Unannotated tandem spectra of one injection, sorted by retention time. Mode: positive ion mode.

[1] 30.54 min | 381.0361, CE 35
peak_mz;norm. int.
312.9656;100
311.9581;28

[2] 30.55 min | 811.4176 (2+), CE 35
peak_mz;norm. int.
736.7892;100
680.2293;42
737.5489;23
1165.5405;20
788.2840;16
793.6618;13
680.9923;12
723.0493;11
666.4649;10
788.9485;10
1222.6082;8
1066.4573;8
1065.4282;6
728.1209;6
802.0991;5
1164.5309;4
1166.5562;4
1223.4932;4
995.5281;4
1067.6062;3
994.6155;3
1221.6436;3
722.3162;2
1359.5630;2
538.3287;2
308.1548;2

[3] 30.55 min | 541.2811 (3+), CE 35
peak_mz;norm. int.
736.4715;100
491.3287;13
509.7170;9
525.5738;7
497.8619;4
582.7665;3
679.7836;3
737.4379;2
680.4548;2

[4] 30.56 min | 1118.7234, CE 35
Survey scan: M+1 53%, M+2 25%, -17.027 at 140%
peak_mz;norm. int.
1100.6907;100
956.2015;95
1031.2261;87
1038.2300;82
515.0981;44
1100.0427;41
998.5641;32
527.4322;31
703.1263;19
1086.3055;16
775.5278;12
653.1184;11

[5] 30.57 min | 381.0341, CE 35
peak_mz;norm. int.
312.9936;100
311.9472;35

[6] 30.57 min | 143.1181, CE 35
peak_mz;norm. int.
125.0694;100
102.0795;14
134.0525;7
107.0958;6

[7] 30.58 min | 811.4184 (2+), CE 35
peak_mz;norm. int.
736.9655;100
680.2580;44
1165.4377;19
788.3019;18
680.9083;13
666.3715;12
722.8396;11
794.1102;11
727.9939;9
789.1303;7
1164.4985;6
1222.6549;6
1166.4021;6
738.0215;6
1066.4222;6
793.1224;4
723.5862;4
1221.7494;4
1065.3435;3
802.0713;3
308.3222;3
1359.4037;3
1223.6160;3
995.4704;2

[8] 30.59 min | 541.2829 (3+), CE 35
peak_mz;norm. int.
736.5188;100
491.3663;12
509.7193;7
525.5582;6
679.9860;4
497.8520;4
737.4302;3

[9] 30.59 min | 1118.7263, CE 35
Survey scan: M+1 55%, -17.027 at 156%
peak_mz;norm. int.
1101.5137;100
696.4021;91
681.2236;86
1075.5842;76
956.1183;59
646.4092;59
794.6891;58
926.2985;51
574.2002;45
1028.7375;36
1093.7759;24

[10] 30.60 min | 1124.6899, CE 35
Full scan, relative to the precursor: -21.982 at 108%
peak_mz;norm. int.
1066.5955;100
1106.6736;25
1065.5881;25
995.6075;7
1105.8242;6
1038.6543;4
1067.5718;3
1096.6910;3
864.4464;2
994.5461;2

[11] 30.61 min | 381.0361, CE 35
peak_mz;norm. int.
312.9719;100
311.9620;31

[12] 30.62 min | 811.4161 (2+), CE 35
peak_mz;norm. int.
737.1710;100
680.4060;58
736.4388;26
1165.4856;18
788.4954;18
666.3914;12
723.1109;12
793.6608;9
1222.6057;8
1164.4972;7
1166.5680;6
1065.4474;5
727.8085;5
1066.4731;5
802.0789;4
994.6022;4
995.5351;4
308.3375;3
728.5760;3
722.5093;3
681.4543;3
1221.7866;3
456.1335;3
794.7590;3
789.4356;2
1223.6548;2
1067.5078;2

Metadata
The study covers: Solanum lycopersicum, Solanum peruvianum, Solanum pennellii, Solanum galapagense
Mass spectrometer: LTQ-FT (Thermo Fisher Scientific)
Sample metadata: organism: Solanum peruvianum; tissue: fruit; cultivar: LA0372
Study: Comparison of fruit metabolites among tomato varieties 2
